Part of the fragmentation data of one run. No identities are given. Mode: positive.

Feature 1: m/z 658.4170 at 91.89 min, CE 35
Ion m/z    Rel. Int.
201.2022   424
246.9276   478
317.0807   620
335.2570   1582
371.4135   735
443.3148   2773
461.3676   9999
479.3271   2883
544.2123   420
569.3027   910
572.8852   592
578.3322   525
595.4681   413
598.2360   452
605.3480   1022
609.0380   817
622.8698   1350
623.5223   1039
626.0739   1140
640.2754   1617
641.2307   1141

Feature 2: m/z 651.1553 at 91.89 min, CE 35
Ion m/z    Rel. Int.
271.0897   9174
272.0407   6694
433.3930   514
434.2274   867
519.1215   3598
520.1645   9999
565.0424   466
566.0228   981
591.4790   551
633.3038   651

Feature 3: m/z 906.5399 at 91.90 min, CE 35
Ion m/z    Rel. Int.
333.9467   1197
358.4171   1092
501.1212   2281
537.6763   3684
617.5775   1525
631.6077   2037
805.3836   1306
820.4910   1000
844.7172   2898
848.8846   2135
860.4659   2680
870.2807   4421
888.5405   9999

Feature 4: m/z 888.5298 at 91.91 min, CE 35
Ion m/z    Rel. Int.
325.2956   1090
336.3406   577
419.2726   655
420.2932   1307
421.4430   644
439.2668   575
440.1816   728
460.8591   1219
481.1030   575
493.5287   725
512.2571   942
516.6274   926
523.6026   972
529.3270   9096
530.3938   9628
551.3791   1429
572.4525   1174
581.6267   695
584.7231   1418
637.4474   1351
638.4092   848
656.3246   2312
673.4100   1883
674.4327   9999
692.1381   2152
699.4389   1421
706.9443   654
709.1108   859
727.1570   779
759.0219   901
827.4213   1063
829.1944   1617
835.7734   1542
853.4224   4143
871.3174   1515
872.9392   778

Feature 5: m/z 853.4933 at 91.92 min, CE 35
Ion m/z    Rel. Int.
261.0956   2015
341.2581   2279
352.9858   2898
381.0349   2478
383.4475   2939
410.4332   2590
413.3276   4494
419.3447   3366
451.1072   2433
457.4829   2466
507.5340   4438
525.0541   2477
531.4725   2013
544.6302   3711
547.4912   3752
550.5455   5356
551.4417   3713
555.7201   3095
569.5089   5732
581.4853   2737
591.2503   2016
597.4901   1888
638.6920   3359
655.5336   6005
686.5771   3664
689.8066   5673
690.9813   3835
691.6316   9999
707.3876   2142
723.5091   4353
775.4402   2788
779.4111   4338
805.2601   3073
817.3587   2014
821.1895   4328
832.9871   2944

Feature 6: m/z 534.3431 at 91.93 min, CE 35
Ion m/z    Rel. Int.
164.0004   1986
168.1035   879
173.1678   1047
186.1971   1914
190.8336   1041
252.1592   1517
269.2468   1277
281.1354   2323
282.1586   1118
288.8406   1120
299.2207   1489
307.9406   1016
313.1483   2499
328.2582   1039
334.2244   1971
361.3696   1116
364.3669   1756
367.9395   1974
384.2385   1957
385.8051   1521
394.6602   1598
417.3827   1113
434.4474   2495
436.3621   1889
446.7195   3501
447.4507   4270
460.2637   2546
476.4896   1750
479.5109   1279
486.3882   1435
488.2100   2386
490.6008   5063
515.0716   1985
516.0724   5556
517.3147   9999
518.8104   3230

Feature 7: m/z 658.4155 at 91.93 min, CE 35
Ion m/z    Rel. Int.
251.0810   674
382.3816   628
443.4551   1302
461.4069   9999
479.5267   1395
496.6949   415
546.6101   710
605.5062   1141
622.5018   806
639.7365   534
640.8807   2032

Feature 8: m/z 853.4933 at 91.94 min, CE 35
Ion m/z    Rel. Int.
254.2266   3886
281.0959   2973
377.1126   6440
379.4236   3247
404.8034   4030
444.1965   5122
473.4743   4462
474.9497   8691
515.6561   4123
519.2831   3606
534.9419   5551
553.0372   3237
571.0907   4753
575.3314   3430
599.6731   5156
627.4293   8398
629.3295   4680
651.2021   8783
667.0085   4528
683.5886   6479
684.4120   3249
685.8367   9999
693.3501   5546
713.6609   7275
717.1707   4970
722.8804   4668
766.3973   3457
769.4217   4475
779.6952   5615
781.3405   3193
795.6349   5766
797.6752   7709
811.4655   4672
836.3311   6054
837.5582   4111
838.5098   3618

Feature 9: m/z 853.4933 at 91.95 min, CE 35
Ion m/z    Rel. Int.
267.0703   4226
279.0888   3652
285.0625   8027
393.1708   1921
407.2179   4580
432.5117   5502
437.1922   3259
451.2750   2683
471.1301   5107
475.3323   3640
476.0664   2636
505.4674   5175
529.5297   7817
537.2703   2302
547.6394   2651
557.3494   2112
575.3525   1918
593.1138   2109
623.4697   3064
639.3346   3645
655.2084   2311
656.7027   3962
661.5273   3772
705.6501   9999
718.7165   2680
723.2591   5566
751.1716   2651
765.5753   2866
775.2657   7909
781.6570   2499
793.0284   4023
795.1401   2873
809.8326   2499
813.4771   4599
817.9354   2106
835.6492   3449

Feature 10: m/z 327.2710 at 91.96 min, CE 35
Ion m/z    Rel. Int.
250.1888   448
250.9856   799
253.0353   1867
255.0593   1034
283.3553   704
285.1483   423
287.9535   413
293.1605   604
311.1396   9999
314.8940   604

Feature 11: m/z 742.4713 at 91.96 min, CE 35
Ion m/z    Rel. Int.
223.1555   1725
282.7568   2231
324.0679   3032
327.3612   9315
337.3283   2098
363.2974   1908
380.0944   2362
382.1659   2254
390.0897   4597
461.5020   3091
475.3976   3869
482.9508   3916
484.0095   5302
509.8217   2658
521.1237   1816
522.3867   1816
527.2408   9999
531.4971   2373
538.5359   2236
545.3886   7480
573.6108   1777
584.5038   4665
599.6412   2534
601.7725   3818
627.4014   5971
640.4550   4050
651.3247   3789
652.9615   4155
657.4517   3037
671.4738   4895
689.1474   2470
696.2895   2375
707.2081   2556
723.7203   6049
724.3394   8725
725.3203   1985

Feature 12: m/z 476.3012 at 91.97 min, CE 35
Ion m/z    Rel. Int.
148.9027   666
160.8751   592
172.1923   898
179.0717   903
207.9403   869
220.9511   632
235.1017   1586
252.0139   3918
262.1566   515
271.2724   2671
272.0080   2103
281.3035   1260
297.2334   632
298.2405   1186
310.1191   987
334.3492   672
341.0109   3672
342.2561   2793
349.0407   1379
353.2642   580
388.3009   512
391.1637   9999
402.0630   1176
412.9071   712
416.2138   2490
418.0257   1020
419.4605   1446
427.3365   712
430.1983   2622
440.9567   1633
444.3064   1256
445.0149   777
448.5084   514
457.7831   1110
458.4981   4812
459.4366   3591

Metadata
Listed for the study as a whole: Petroselinum crispum, blank sample
Mass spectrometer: LTQ-FT (Thermo Fisher Scientific)
Sample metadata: organism: Petroselinum crispum; tissue: shoot; cultivar: Paramount
Title: LC-MS analysis of parsley
